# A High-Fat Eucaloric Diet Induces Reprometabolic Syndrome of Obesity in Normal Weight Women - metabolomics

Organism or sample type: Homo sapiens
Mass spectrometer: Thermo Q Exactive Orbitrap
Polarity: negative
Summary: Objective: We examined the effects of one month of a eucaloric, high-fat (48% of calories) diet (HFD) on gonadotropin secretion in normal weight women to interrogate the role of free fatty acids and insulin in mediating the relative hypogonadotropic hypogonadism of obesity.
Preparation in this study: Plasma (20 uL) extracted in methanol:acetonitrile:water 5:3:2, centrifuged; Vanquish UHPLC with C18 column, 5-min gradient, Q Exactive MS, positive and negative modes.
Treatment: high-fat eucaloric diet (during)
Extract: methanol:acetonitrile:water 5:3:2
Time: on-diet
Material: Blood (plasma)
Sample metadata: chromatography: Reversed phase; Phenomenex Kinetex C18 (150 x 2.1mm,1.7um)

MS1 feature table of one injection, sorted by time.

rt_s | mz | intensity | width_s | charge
3 | 88.987 | 9.4e4 | 7 | -
6 | 115.002 | 1.3e4 | 5 | -
6 | 115.998 | 9.7e3 | 6 | -
9 | 172.964 | 1.1e4 | 5 | -
10 | 168.077 | 1.0e4 | 15 | -
10 | 116.914 | 1.0e4 | 8 | -
10 | 142.995 | 9.4e3 | 9 | -
11 | 88.987 | 1.0e5 | 14 | -
11 | 120.029 | 1.1e4 | 15 | -
12 | 172.965 | 1.2e4 | 4 | -
13 | 234.898 | 9.6e3 | 16 | -
13 | 115.002 | 1.5e4 | 10 | -
13 | 172.949 | 1.1e4 | 6 | -
14 | 131.035 | 1.3e4 | 5 | -
14 | 116.914 | 1.0e4 | 14 | -
14 | 161.011 | 9.9e3 | 14 | -
17 | 145.051 | 1.4e4 | 2 | -
19 | 115.002 | 1.4e4 | 4 | -
19 | 145.051 | 1.1e4 | 2 | -
19 | 90.026 | 9.6e3 | 21 | -
21 | 85.011 | 9.3e3 | 10 | -
21 | 269.983 | 9.1e3 | 9 | -
21 | 221.958 | 9.3e3 | 10 | -
22 | 116.923 | 5.1e4 | 16 | -
22 | 116.924 | 4.5e4 | 15 | -
22 | 172.949 | 1.2e4 | 6 | -
22 | 117.931 | 1.2e4 | 24 | -
22 | 166.025 | 1.1e4 | 7 | -
22 | 150.001 | 1.0e4 | 14 | -
22 | 198.965 | 9.9e3 | 10 | -
22 | 94.982 | 1.8e4 | 7 | -
22 | 131.034 | 1.2e4 | 17 | -
22 | 172.965 | 1.1e4 | 5 | -
24 | 145.051 | 1.7e4 | 8 | -
24 | 88.987 | 9.6e4 | 3 | -
24 | 183.934 | 9.7e3 | 11 | -
24 | 200.910 | 9.3e3 | 17 | -
25 | 314.928 | 9.5e3 | 14 | -
26 | 234.932 | 1.0e4 | 23 | -
26 | 168.972 | 1.0e4 | 15 | -
26 | 142.061 | 9.2e3 | 6 | -
26 | 311.902 | 1.0e4 | 4 | -
26 | 338.795 | 9.7e3 | 8 | -
28 | 117.931 | 1.4e4 | 21 | -
28 | 145.061 | 1.1e4 | 4 | -
28 | 369.983 | 2.3e5 | 1 | -
28 | 216.853 | 2.3e5 | 1 | -
28 | 368.985 | 2.7e5 | 2 | -
28 | 718.992 | 7.2e4 | 1 | -
28 | 143.914 | 4.3e4 | 1 | -
29 | 692.017 | 3.5e5 | 1 | 1
29 | 696.512 | 2.0e5 | 1 | -
29 | 522.007 | 2.0e5 | 2 | 2
29 | 380.999 | 1.9e5 | 2 | -
29 | 303.003 | 1.6e5 | 4 | -
29 | 521.508 | 1.2e5 | 1 | -
29 | 370.980 | 1.1e5 | 1 | -
29 | 317.991 | 8.6e4 | 1 | -
29 | 259.013 | 6.6e4 | 1 | -
29 | 420.010 | 6.3e4 | 2 | -
29 | 445.969 | 6.3e4 | 1 | -
29 | 87.001 | 4.8e4 | 1 | -
29 | 313.996 | 3.9e4 | 1 | -
29 | 363.996 | 3.8e4 | 1 | -
29 | 161.960 | 3.7e4 | 1 | -
29 | 172.000 | 2.3e5 | 3 | -
29 | 687.027 | 2.3e5 | 2 | 2
29 | 299.009 | 1.4e5 | 2 | -
29 | 86.751 | 1.4e5 | 4 | -
29 | 510.523 | 1.3e5 | 2 | -
29 | 686.028 | 1.0e5 | 2 | 2
29 | 515.019 | 7.7e4 | 3 | -
29 | 689.023 | 6.9e4 | 1 | -
30 | 339.015 | 3.4e5 | 3 | 2
30 | 304.001 | 3.4e5 | 3 | -
30 | 677.541 | 1.3e5 | 3 | -
30 | 112.936 | 9.6e4 | 2 | -
30 | 71.012 | 8.2e4 | 1 | -
30 | 87.250 | 7.2e4 | 3 | -
30 | 668.055 | 2.9e5 | 1 | 2
30 | 188.971 | 2.3e5 | 2 | -
30 | 202.987 | 1.6e5 | 2 | -
30 | 412.983 | 1.4e5 | 3 | -
30 | 678.540 | 1.4e5 | 2 | -
30 | 430.955 | 6.3e4 | 2 | -
30 | 365.005 | 3.4e5 | 5 | -
30 | 101.047 | 3.2e5 | 2 | -
30 | 969.131 | 2.7e5 | 2 | -
30 | 82.258 | 2.5e5 | 2 | -
30 | 283.025 | 2.4e5 | 2 | -
30 | 172.008 | 2.1e5 | 2 | -
30 | 130.032 | 2.0e5 | 2 | -
30 | 316.993 | 1.8e5 | 3 | -
30 | 169.977 | 1.8e5 | 3 | -
30 | 229.984 | 1.8e5 | 2 | -
30 | 271.025 | 1.8e5 | 3 | -
30 | 183.993 | 1.6e5 | 2 | -
30 | 211.987 | 1.6e5 | 2 | -
30 | 228.990 | 1.4e5 | 2 | -
30 | 340.013 | 1.2e5 | 2 | -
